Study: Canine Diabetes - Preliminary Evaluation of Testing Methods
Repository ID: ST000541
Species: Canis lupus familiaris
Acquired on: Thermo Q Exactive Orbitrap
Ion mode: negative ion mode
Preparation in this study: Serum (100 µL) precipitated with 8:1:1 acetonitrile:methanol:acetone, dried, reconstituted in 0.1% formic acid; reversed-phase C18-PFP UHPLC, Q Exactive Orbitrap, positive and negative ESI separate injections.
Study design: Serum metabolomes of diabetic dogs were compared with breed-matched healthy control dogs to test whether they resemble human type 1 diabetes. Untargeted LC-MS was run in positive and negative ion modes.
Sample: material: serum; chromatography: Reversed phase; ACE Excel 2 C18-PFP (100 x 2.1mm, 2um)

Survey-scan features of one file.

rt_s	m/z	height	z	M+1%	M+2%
617	164.957	8.8e4	-	-	-
617	140.047	8.2e4	-	-	-
617	244.995	1.4e5	-	-	-
617	319.130	1.4e5	1	17	-
619	175.959	1.6e5	-	-	-
619	225.113	4.1e5	1	16	-
620	437.216	6.2e5	1	23	4
620	405.205	3.1e5	1	24	35
620	169.086	2.1e5	1	9	-
620	325.202	1.2e5	1	23	-
620	427.186	1.0e5	1	26	35
620	505.203	8.5e4	1	26	-
620	739.464	7.3e4	1	52	-
620	248.960	1.8e5	1	6	-
620	499.186	9.3e4	1	29	-
620	195.102	8.6e4	1	15	-
622	264.033	9.8e4	1	16	-
623	449.276	1.2e5	1	24	-
623	375.167	7.3e4	1	21	-
625	427.197	1.2e5	1	27	-
625	211.098	1.1e5	1	12	-
625	367.212	8.9e4	1	25	-
625	225.113	7.7e4	1	12	-
625	373.169	2.9e5	1	25	-
626	215.129	5.7e5	1	11	-
626	248.129	2.3e5	1	17	-
626	223.097	1.3e5	1	11	-
627	180.900	1.1e5	-	-	-
628	449.276	5.9e5	1	25	6
628	439.247	1.8e5	1	25	34
628	429.213	3.1e5	1	24	5
629	205.062	2.1e5	1	12	-
629	275.090	2.6e5	1	14	-
629	119.947	1.3e5	-	-	-
630	627.375	9.9e4	1	43	-
631	301.072	9.1e4	1	20	-
631	353.233	1.9e5	1	22	-
631	329.233	1.2e5	1	21	-
632	287.140	1.9e5	1	17	-
632	181.087	4.4e5	1	12	-
632	310.163	1.9e5	1	17	-
632	278.153	7.2e4	-	-	-
633	173.118	1.2e5	1	10	-
633	168.030	6.4e5	1	8	-
634	367.140	7.4e4	1	19	-
635	449.276	5.7e5	1	26	5
635	439.247	1.9e5	1	23	31
636	236.129	8.8e4	1	16	-
636	98.024	7.8e4	-	-	-
636	334.660	7.2e4	2	39	-
637	227.129	1.4e5	1	15	-
638	169.087	1.3e5	1	9	-
638	187.097	1.2e5	-	-	-
639	566.277	1.4e5	1	32	10
639	236.129	1.3e5	1	16	-
639	146.966	1.1e5	-	-	-
640	218.046	7.6e4	1	18	-
641	254.093	6.0e5	1	14	-
642	177.092	3.2e5	1	11	-
642	329.116	1.3e5	1	19	29
642	254.997	9.6e4	1	11	-
642	275.129	7.5e4	-	-	-
642	361.127	3.5e5	1	19	-
642	170.944	8.2e4	-	-	-
642	231.139	8.1e4	1	16	-
642	180.973	3.8e5	-	-	-
642	375.184	1.9e5	-	-	-
642	295.154	1.3e5	1	13	-
642	373.169	9.4e4	1	21	-
642	197.963	9.1e4	-	-	-
643	92.025	2.6e5	-	-	-
644	227.129	1.2e5	1	13	-
645	225.150	1.3e5	1	16	-
645	437.216	1.9e5	1	22	-
645	405.205	9.5e4	1	23	32
647	146.939	4.9e5	-	-	-
647	566.277	2.8e5	1	30	8
647	336.657	1.7e5	2	39	-
648	351.218	7.2e4	1	22	-
648	556.325	1.4e5	1	33	7
648	674.322	1.4e5	1	39	-
650	169.087	9.7e4	1	8	-
651	265.017	3.8e5	1	15	4
651	88.988	4.0e5	-	-	-
652	265.108	1.3e5	-	-	-
652	93.007	1.1e5	-	-	-
652	121.052	7.7e4	-	-	-
652	157.064	1.7e5	-	-	-
652	333.145	7.8e4	1	29	-
652	156.269	7.4e4	-	-	-
652	360.098	5.4e5	1	15	2
652	461.287	4.1e5	1	23	3
652	276.145	3.7e5	1	12	-
652	229.144	2.5e5	-	-	-
652	290.095	2.2e5	-	-	-
652	376.070	1.7e5	1	9	32
652	84.081	1.4e5	-	-	-
652	551.255	1.2e5	1	27	-
652	419.265	9.1e4	-	-	-
653	366.114	5.5e5	1	14	2
